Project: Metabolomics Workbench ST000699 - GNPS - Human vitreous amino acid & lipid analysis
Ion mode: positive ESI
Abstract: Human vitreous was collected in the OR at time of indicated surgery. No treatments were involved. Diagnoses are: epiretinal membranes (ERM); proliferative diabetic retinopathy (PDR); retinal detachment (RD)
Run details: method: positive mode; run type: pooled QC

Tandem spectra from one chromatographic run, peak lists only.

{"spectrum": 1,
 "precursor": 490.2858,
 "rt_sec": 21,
 "ms2": {"473.2344": 100, "455.2214": 4, "427.2274": 4, "371.2229": 4, "329.2403": 23, "328.2410": 15, "327.2343": 11, "279.1260": 3, "256.7999": 2, "235.1013": 6, "191.0790": 2, "177.1038": 8, "175.0875": 2, "147.0573": 3, "133.0783": 12, "131.0608": 4, "127.1033": 5, "103.0325": 12, "89.0543": 10}}

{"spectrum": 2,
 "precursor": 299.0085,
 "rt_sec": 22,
 "ms2": {"299.0074": 40, "269.1642": 8, "238.9318": 3, "217.0989": 2, "217.0065": 6, "216.8321": 2, "196.1284": 2, "186.9945": 4, "135.0024": 100, "130.9371": 5}}

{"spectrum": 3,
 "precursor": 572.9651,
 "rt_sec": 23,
 "ms2": {"572.9589": 100, "490.9637": 50, "474.8482": 51, "433.0038": 26, "411.3500": 39, "408.9688": 46, "408.9535": 31, "392.9073": 49, "383.3145": 47, "350.9986": 26, "350.8349": 24, "294.8734": 50, "292.8762": 41, "276.9014": 34, "268.9972": 61, "268.8311": 28, "252.8568": 22, "244.9556": 78, "186.9958": 40, "136.9405": 39, "114.8918": 21, "112.8950": 48}}

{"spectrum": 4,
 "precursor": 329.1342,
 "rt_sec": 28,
 "ms2": {"329.1350": 100, "312.2018": 2, "312.1896": 3, "311.1646": 2, "294.1726": 1, "285.0102": 13, "269.1241": 3, "269.0759": 2, "262.9833": 5, "261.1062": 3, "247.0860": 4, "247.0018": 8, "242.9612": 16, "210.1195": 1, "164.9865": 2, "160.9573": 2, "160.9050": 1, "121.0017": 11, "120.9671": 1, "98.9836": 1, "78.9568": 6, "59.0614": 1}}

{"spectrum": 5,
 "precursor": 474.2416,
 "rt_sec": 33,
 "ms2": {"439.2100": 3, "415.2227": 3, "387.1645": 3, "313.2444": 2, "219.1755": 3, "88.1131": 100, "88.0771": 5, "60.0670": 6, "59.0626": 51}}

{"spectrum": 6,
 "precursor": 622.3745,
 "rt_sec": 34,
 "ms2": {"622.3705": 100, "438.1931": 2, "437.1995": 2, "415.2080": 5, "404.2051": 18, "387.2132": 2, "387.1781": 46, "267.1244": 4, "219.1731": 86, "208.1642": 2, "208.1299": 5, "203.1453": 2, "147.0595": 3, "121.0650": 4, "105.0718": 4}}

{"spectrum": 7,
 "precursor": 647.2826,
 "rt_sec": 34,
 "ms2": {"647.2752": 11, "453.1664": 5, "437.1898": 15, "425.1329": 7, "415.2124": 2, "409.1595": 100, "261.1075": 3}}

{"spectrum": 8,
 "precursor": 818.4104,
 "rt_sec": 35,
 "ms2": {"818.4105": 19, "432.2380": 48, "415.2112": 100, "404.2066": 14, "387.1798": 25, "281.1377": 6, "135.0797": 3, "119.0853": 11}}

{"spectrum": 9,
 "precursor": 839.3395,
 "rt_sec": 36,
 "ms2": {"839.3433": 11, "453.1672": 100, "425.1352": 25}}

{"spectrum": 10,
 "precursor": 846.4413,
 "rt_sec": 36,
 "ms2": {"846.4408": 14, "432.2370": 40, "415.2105": 100, "397.2002": 3, "295.1172": 3, "281.1380": 11, "135.0801": 5, "119.0856": 13}}

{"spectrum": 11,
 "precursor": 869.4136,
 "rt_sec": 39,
 "ms2": {"455.1674": 100, "454.1697": 58, "453.1654": 39}}

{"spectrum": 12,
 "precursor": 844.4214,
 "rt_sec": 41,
 "ms2": {"844.4320": 14, "453.1651": 3, "437.1903": 2, "432.2395": 60, "430.2224": 28, "415.2101": 100, "413.1923": 22, "395.1779": 2, "281.1375": 5, "279.1214": 3, "261.1157": 2, "135.0795": 3, "119.0852": 12}}

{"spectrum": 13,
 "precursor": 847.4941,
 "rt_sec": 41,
 "ms2": {"433.2419": 42, "432.2375": 42, "416.2151": 98, "415.2107": 100, "295.1165": 3, "282.1410": 4, "281.1377": 10, "135.0800": 5, "120.0886": 5, "119.0855": 16}}

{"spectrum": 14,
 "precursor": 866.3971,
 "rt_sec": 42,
 "ms2": {"866.4019": 21, "849.3866": 11, "849.3608": 2, "454.1646": 11, "453.1682": 17, "452.2188": 6, "452.1693": 3, "452.1500": 3, "451.2098": 9, "451.1558": 2, "438.1934": 8, "437.2010": 4, "437.1879": 3, "435.1643": 19, "433.2474": 5, "432.2370": 37, "416.2224": 9, "415.2119": 100, "397.1996": 3, "281.1386": 9, "135.0815": 4, "119.0846": 9}}

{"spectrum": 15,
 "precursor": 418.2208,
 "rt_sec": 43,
 "ms2": {"418.2206": 100, "383.3110": 15, "383.2232": 8, "327.1577": 3, "283.1421": 4, "267.1156": 5, "257.2075": 2, "256.9608": 4, "249.1124": 2, "231.1092": 3, "229.1769": 2, "188.1175": 2, "159.1281": 3, "137.0885": 5, "136.0815": 10, "135.0797": 5, "133.0639": 10, "121.0921": 27, "120.0880": 70, "119.0857": 63, "91.0538": 3}}

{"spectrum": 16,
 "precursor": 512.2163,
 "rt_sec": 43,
 "ms2": {"512.2201": 8, "495.1894": 100, "471.1516": 3, "453.1628": 2, "439.1348": 7, "439.1210": 11, "369.1788": 15, "313.1199": 9, "283.1100": 4, "227.0464": 2, "195.0345": 2, "181.0286": 3, "97.0759": 4}}

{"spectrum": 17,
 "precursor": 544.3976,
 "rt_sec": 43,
 "ms2": {"544.4052": 79, "542.7220": 3, "527.3754": 16, "438.2014": 5, "437.1981": 3, "415.2550": 9, "383.3147": 65, "355.2838": 100, "327.2509": 8, "221.1380": 3, "155.1419": 7, "133.0842": 5, "129.0996": 4, "127.1100": 4, "89.0586": 3, "71.0865": 3, "57.0723": 3}}

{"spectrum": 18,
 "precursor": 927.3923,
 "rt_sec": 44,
 "ms2": {"927.3810": 43, "867.3579": 33, "513.2290": 3, "513.1789": 100, "511.5490": 2, "496.1871": 2, "495.1863": 10, "453.1576": 11}}

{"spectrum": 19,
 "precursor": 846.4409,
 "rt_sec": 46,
 "ms2": {"846.4420": 11, "432.2384": 31, "415.2114": 100, "281.1385": 7, "135.0804": 3, "119.0859": 10}}

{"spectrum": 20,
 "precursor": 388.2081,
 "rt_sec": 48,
 "ms2": {"371.3124": 3, "371.1899": 57, "370.1784": 3, "353.1682": 4, "332.1337": 100, "331.1314": 29, "315.1263": 44, "314.1242": 9, "276.0711": 10, "275.0688": 5, "232.0793": 5, "231.0753": 4, "228.0546": 3, "227.0478": 4, "203.1062": 4, "176.0181": 17, "175.0138": 42, "157.0973": 3, "133.0639": 5, "129.0546": 5, "84.0537": 3, "83.0507": 5}}

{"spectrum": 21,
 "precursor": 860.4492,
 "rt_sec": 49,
 "ms2": {"860.4553": 19, "474.2678": 3, "446.2525": 62, "445.2451": 5, "438.2009": 2, "432.2402": 5, "429.2264": 100, "415.2104": 20, "295.1516": 3, "281.1371": 3, "133.1013": 2, "119.0855": 9}}

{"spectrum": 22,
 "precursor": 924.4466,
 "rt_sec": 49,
 "ms2": {"924.4346": 11, "510.2364": 53, "493.2089": 100, "451.1631": 24, "415.2120": 4}}

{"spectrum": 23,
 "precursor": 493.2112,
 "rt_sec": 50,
 "ms2": {"493.2097": 77, "451.1626": 100, "433.1524": 23, "395.1016": 37, "387.1917": 17, "377.0890": 17, "369.1731": 3, "339.0403": 4, "331.1290": 32, "321.0308": 4, "275.0649": 5, "231.0768": 3, "181.0236": 2, "175.0141": 7, "165.0295": 3, "59.0622": 2}}

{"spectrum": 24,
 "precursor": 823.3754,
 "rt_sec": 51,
 "ms2": {"823.3810": 56, "455.2441": 2, "455.1686": 4, "453.1627": 3, "439.2007": 6, "438.1964": 11, "437.1925": 100, "415.2066": 2, "409.1708": 34, "408.1888": 7, "407.1792": 6}}

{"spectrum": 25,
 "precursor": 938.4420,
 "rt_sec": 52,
 "ms2": {"524.2535": 59, "523.2654": 9, "507.2241": 18, "493.2083": 6, "451.1632": 100, "437.1880": 2, "416.2068": 5, "395.1077": 3}}

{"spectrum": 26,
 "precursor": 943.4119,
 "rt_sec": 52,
 "ms2": {"943.4046": 51, "529.2063": 100, "473.1444": 67, "437.1895": 8}}

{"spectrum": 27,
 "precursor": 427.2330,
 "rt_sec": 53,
 "ms2": {"427.2340": 100, "410.3195": 6, "344.9814": 3, "341.0352": 1, "323.0220": 3, "291.0792": 4, "262.9187": 2, "59.0622": 31}}

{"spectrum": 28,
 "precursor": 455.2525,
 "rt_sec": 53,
 "ms2": {"455.2538": 100, "438.3120": 4, "335.1909": 1, "119.0839": 2, "59.0830": 2, "59.0627": 42}}

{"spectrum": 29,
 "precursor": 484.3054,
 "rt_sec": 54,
 "ms2": {"484.3058": 100, "431.0690": 2, "416.2167": 5, "413.3710": 4, "283.1803": 5, "251.1209": 2, "185.1539": 2, "119.0860": 5, "100.1158": 2, "88.1135": 59, "70.0587": 3, "69.0458": 4}}

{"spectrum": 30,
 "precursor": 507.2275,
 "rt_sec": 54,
 "ms2": {"451.1666": 100, "433.1535": 9, "428.8712": 5, "395.0948": 18, "392.8262": 5, "387.1858": 9, "377.0841": 6, "365.1492": 2, "339.0390": 5, "331.1268": 21, "231.0767": 4, "165.0275": 7, "111.0943": 4}}

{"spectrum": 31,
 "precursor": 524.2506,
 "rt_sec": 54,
 "ms2": {"524.2554": 9, "507.2267": 6, "451.1653": 100, "433.1538": 10, "395.1019": 22, "387.1949": 9, "377.0917": 6, "339.0392": 2, "331.1310": 15}}

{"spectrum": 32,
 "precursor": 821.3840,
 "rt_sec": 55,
 "ms2": {"821.3883": 32, "479.2320": 3, "453.1667": 3, "437.1929": 100, "407.1820": 72}}

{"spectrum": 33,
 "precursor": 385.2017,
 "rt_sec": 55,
 "ms2": {"325.1770": 11, "280.9758": 9, "256.9861": 3, "256.9602": 2, "251.1309": 28, "199.0607": 6, "133.0642": 100, "119.0839": 4}}

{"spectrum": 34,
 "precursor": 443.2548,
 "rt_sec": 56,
 "ms2": {"443.2517": 100, "383.2148": 4, "357.0128": 8, "341.1883": 2, "339.0115": 6, "338.9474": 2, "323.2219": 3, "322.9910": 2, "296.9620": 2, "257.0024": 2, "163.1166": 1, "147.1158": 7, "135.0797": 1, "119.0858": 6, "59.0630": 52}}

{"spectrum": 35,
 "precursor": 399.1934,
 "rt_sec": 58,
 "ms2": {"399.1939": 58, "356.9719": 7, "343.1296": 100, "339.2047": 3, "338.9698": 52, "337.8946": 2, "321.2092": 4, "299.1767": 4, "287.0637": 24, "283.1116": 4, "274.9734": 5, "256.9661": 16, "243.0846": 3, "227.0435": 10, "220.1301": 2, "214.9521": 3, "199.0752": 3, "175.0108": 7, "147.0743": 4, "119.0851": 23, "83.0498": 4, "57.0733": 3}}

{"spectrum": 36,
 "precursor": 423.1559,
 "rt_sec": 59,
 "ms2": {"423.1595": 100, "406.1635": 42, "405.1631": 6, "378.9637": 7, "362.9888": 1, "362.9243": 1, "361.0138": 2, "350.1001": 32, "349.0964": 18, "340.9680": 5, "319.0361": 2, "300.8414": 2, "294.0516": 1, "293.0402": 1, "293.0297": 4, "258.9876": 1, "219.1700": 1, "214.9863": 2, "204.9368": 3, "196.9207": 1, "176.0182": 6, "175.0123": 1}}

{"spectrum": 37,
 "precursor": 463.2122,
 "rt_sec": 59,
 "ms2": {"463.2096": 100, "433.1850": 4, "430.0945": 2, "422.1801": 19, "403.2184": 2, "403.2014": 2, "381.1138": 3, "380.9608": 6, "365.1188": 2, "358.9906": 1, "358.9440": 5, "357.0092": 2, "342.9868": 1, "342.0009": 1, "314.8841": 2, "298.9575": 6, "296.8755": 1, "280.9273": 1, "238.9253": 1, "120.0865": 1, "104.9961": 1, "59.0628": 24}}

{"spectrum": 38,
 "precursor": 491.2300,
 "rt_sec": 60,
 "ms2": {"491.2299": 100, "474.2720": 4, "472.7626": 1, "456.2366": 3, "388.2041": 3, "387.1939": 2, "384.8619": 1, "342.8510": 1, "330.2635": 2, "279.1188": 2, "262.1258": 1, "173.0128": 1, "135.0794": 1, "119.0833": 2, "59.0848": 1, "59.0628": 20}}

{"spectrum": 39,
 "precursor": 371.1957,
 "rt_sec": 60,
 "ms2": {"371.1972": 100, "354.1802": 8, "315.1349": 80, "314.1823": 5, "268.2671": 25, "231.0750": 5, "221.1576": 16, "221.1177": 4, "185.1517": 2, "185.1297": 35, "175.0150": 40, "171.1107": 4, "157.1023": 18, "156.1023": 3, "142.0715": 5, "133.0683": 2, "130.0778": 3, "119.0829": 9, "59.0628": 55}}

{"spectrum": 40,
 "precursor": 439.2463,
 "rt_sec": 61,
 "ms2": {"439.2469": 96, "422.3517": 33, "398.1210": 6, "372.0642": 8, "338.2007": 11, "330.9345": 5, "319.1551": 7, "305.1716": 9, "288.9185": 5, "275.0120": 12, "261.1136": 45, "256.9632": 26, "240.1545": 8, "239.1602": 5, "239.1448": 8, "214.9544": 23, "196.9407": 4, "133.0632": 22, "129.0576": 5, "119.0855": 100, "111.0402": 8, "89.1189": 5}}

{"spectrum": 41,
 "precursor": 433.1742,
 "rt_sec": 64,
 "ms2": {"433.1780": 9, "416.2140": 100, "414.9533": 2, "410.1792": 4, "398.2070": 2, "392.1941": 4, "392.1686": 28, "282.1418": 8, "281.1345": 6, "147.0632": 3, "136.0837": 9, "135.0805": 19, "133.0628": 3, "129.0532": 2, "120.0886": 17, "119.0854": 42, "107.0854": 3}}

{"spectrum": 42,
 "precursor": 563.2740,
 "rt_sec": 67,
 "ms2": {"563.2809": 100, "519.1953": 7, "497.0162": 7, "458.9565": 16, "456.9398": 6, "421.2401": 20, "404.9974": 7, "404.9036": 6, "337.1832": 7, "267.1691": 5, "206.9043": 4, "167.1179": 3, "149.0967": 1, "113.0936": 1, "59.0682": 2, "59.0620": 10}}

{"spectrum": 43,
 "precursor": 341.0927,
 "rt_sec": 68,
 "ms2": {"341.0948": 100, "282.9184": 6, "265.0666": 15, "256.9654": 4, "229.0093": 2, "214.9499": 10, "173.1422": 5, "167.0858": 7, "158.9942": 21, "153.0682": 6, "152.0684": 5, "119.0864": 3}}

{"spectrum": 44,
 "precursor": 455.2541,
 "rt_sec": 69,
 "ms2": {"455.2522": 100, "438.2473": 5, "414.2858": 3, "334.9265": 5, "119.0871": 6, "59.0628": 90}}

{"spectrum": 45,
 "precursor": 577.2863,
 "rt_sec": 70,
 "ms2": {"577.2889": 100, "560.3911": 2, "560.3627": 1, "559.3925": 4, "533.1177": 4, "517.1669": 2, "517.0914": 3, "513.2010": 5, "472.9156": 3, "456.9302": 17, "435.1734": 3, "426.2042": 3, "419.2144": 4, "419.1808": 49, "374.9438": 4, "374.9301": 1, "181.0797": 2, "135.0794": 2, "59.0631": 13}}

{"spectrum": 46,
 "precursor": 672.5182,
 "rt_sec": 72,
 "ms2": {"672.5106": 18, "655.3163": 78, "599.2586": 12, "543.2014": 8, "274.2724": 100}}

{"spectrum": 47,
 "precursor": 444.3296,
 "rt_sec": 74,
 "ms2": {"444.3284": 100, "427.3024": 89, "427.2218": 5, "427.2059": 12, "421.2143": 8, "409.3369": 2, "403.2055": 6, "399.2491": 51, "315.1794": 61, "299.1761": 2, "299.1572": 7, "277.2110": 7, "233.1904": 3, "227.1283": 3, "209.1164": 5, "199.0767": 3, "165.0909": 8, "147.0800": 5, "133.0856": 8, "121.0646": 8, "119.0888": 4, "89.0594": 3}}

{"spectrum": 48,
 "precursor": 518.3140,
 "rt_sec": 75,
 "ms2": {"518.3139": 15, "501.2712": 9, "483.3311": 5, "469.2548": 100, "438.3796": 9, "427.2010": 21, "421.3604": 5, "421.3510": 7, "415.2114": 48, "357.2896": 66, "357.2306": 5, "356.2839": 71, "355.2901": 6, "355.2760": 11, "329.2559": 35, "328.2560": 40, "327.2499": 11, "281.1390": 7, "263.1261": 13, "135.0797": 11, "119.0862": 55, "57.0751": 6}}

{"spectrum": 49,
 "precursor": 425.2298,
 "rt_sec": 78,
 "ms2": {"407.3342": 4, "362.9342": 10, "291.1887": 12, "291.1621": 80, "282.9807": 3, "249.1028": 17, "233.1202": 14, "231.1001": 6, "177.1212": 5, "172.9731": 22, "157.1011": 2, "151.0687": 9, "141.0900": 9, "135.0836": 17, "133.0637": 100, "99.0429": 17, "69.0345": 5, "59.0623": 13}}

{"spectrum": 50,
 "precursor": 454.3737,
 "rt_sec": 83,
 "ms2": {"454.3725": 100, "437.3492": 42, "413.2514": 2, "373.0580": 1, "337.9765": 3, "283.2049": 3, "283.1733": 72, "243.2289": 5, "239.1545": 6, "195.1200": 5, "177.1118": 9, "149.0241": 8, "133.0848": 19, "89.0608": 9}}

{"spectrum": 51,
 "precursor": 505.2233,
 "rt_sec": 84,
 "ms2": {"505.2193": 100, "456.2498": 10, "356.9774": 9, "59.0617": 32}}

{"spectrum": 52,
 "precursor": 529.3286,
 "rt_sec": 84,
 "ms2": {"529.3362": 44, "529.3210": 100, "469.1565": 65, "427.1873": 31, "409.1702": 3, "59.0638": 25}}

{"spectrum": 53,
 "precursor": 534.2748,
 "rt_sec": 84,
 "ms2": {"534.2784": 100, "517.2452": 24, "517.2109": 32, "517.1882": 4, "493.0946": 32, "473.9818": 5, "473.1834": 10, "417.1496": 20, "415.1400": 3, "414.9553": 5, "377.0916": 6, "361.0929": 11, "297.1249": 1, "267.1552": 5, "241.0594": 5, "223.0610": 2, "215.1396": 2, "102.1288": 2, "88.1133": 33, "59.0619": 2}}

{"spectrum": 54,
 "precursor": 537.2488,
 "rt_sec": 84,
 "ms2": {"537.2492": 100, "535.5408": 2, "496.1352": 7, "479.1981": 2, "416.9579": 2, "372.9466": 9, "201.8120": 7, "59.0639": 26}}

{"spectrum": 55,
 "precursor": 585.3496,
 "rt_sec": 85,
 "ms2": {"585.3481": 100, "544.1196": 5, "502.9725": 9, "481.1233": 6, "171.1431": 6, "59.0638": 15}}

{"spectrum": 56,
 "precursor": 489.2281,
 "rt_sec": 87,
 "ms2": {"489.2257": 100, "472.2561": 2, "447.1724": 5, "416.2285": 3, "416.2148": 9, "416.2001": 2, "400.9538": 6, "383.1428": 10, "356.2814": 6, "328.2548": 38, "327.2542": 30, "299.2303": 4, "135.0827": 2, "128.1181": 4, "119.0841": 1, "119.0463": 3, "105.0694": 9, "59.0621": 30, "57.0760": 1}}

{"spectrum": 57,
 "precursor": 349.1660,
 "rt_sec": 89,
 "ms2": {"349.1663": 100, "332.0186": 2, "289.1643": 7, "285.2012": 4, "285.1732": 27, "285.1547": 5, "271.9419": 3, "267.1622": 39, "113.0655": 2}}

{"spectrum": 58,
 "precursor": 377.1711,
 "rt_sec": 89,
 "ms2": {"377.1708": 83, "335.0207": 4, "317.0192": 5, "316.9776": 4, "274.9762": 33, "257.9763": 3, "256.9658": 100, "214.9575": 6, "174.0550": 2, "159.1163": 5, "98.9754": 5}}

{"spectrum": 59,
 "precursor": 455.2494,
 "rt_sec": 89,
 "ms2": {"455.2552": 100, "438.3502": 16, "414.2723": 20, "321.1714": 4, "119.0831": 16, "59.0634": 62}}

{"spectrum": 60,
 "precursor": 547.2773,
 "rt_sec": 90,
 "ms2": {"547.2770": 100, "530.3934": 20, "530.3750": 16, "489.1407": 7, "445.1668": 5, "427.1350": 9, "425.1888": 5, "425.1610": 5, "425.1414": 5, "404.2522": 4, "404.2315": 4, "401.1567": 17, "383.1438": 38, "335.2604": 5, "292.2361": 7, "279.1298": 5, "256.9500": 5, "247.2053": 6, "133.0811": 8, "133.0716": 8, "119.0885": 8, "59.0615": 19}}

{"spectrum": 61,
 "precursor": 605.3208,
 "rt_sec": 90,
 "ms2": {"605.3214": 100, "545.1405": 1, "523.3859": 1, "485.1773": 1, "443.1584": 8, "425.1531": 14, "304.1629": 2, "256.9591": 1, "59.0624": 6}}

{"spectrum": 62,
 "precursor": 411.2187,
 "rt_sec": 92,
 "ms2": {"411.2133": 100, "394.3292": 7, "349.1978": 3, "307.1570": 6, "263.1322": 15, "243.2500": 3, "221.1206": 8, "147.0828": 11, "135.0812": 21, "89.0609": 5, "59.0627": 51}}

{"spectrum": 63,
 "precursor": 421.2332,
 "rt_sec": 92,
 "ms2": {"421.2367": 100, "361.1802": 29, "356.9773": 4, "339.0021": 4, "338.9663": 43, "337.8934": 4, "300.2812": 2, "275.0090": 9, "262.9880": 2, "258.9967": 3, "257.0018": 6, "256.9600": 6, "214.9511": 7, "212.9847": 4, "186.0812": 3, "159.1187": 1, "154.9292": 4}}
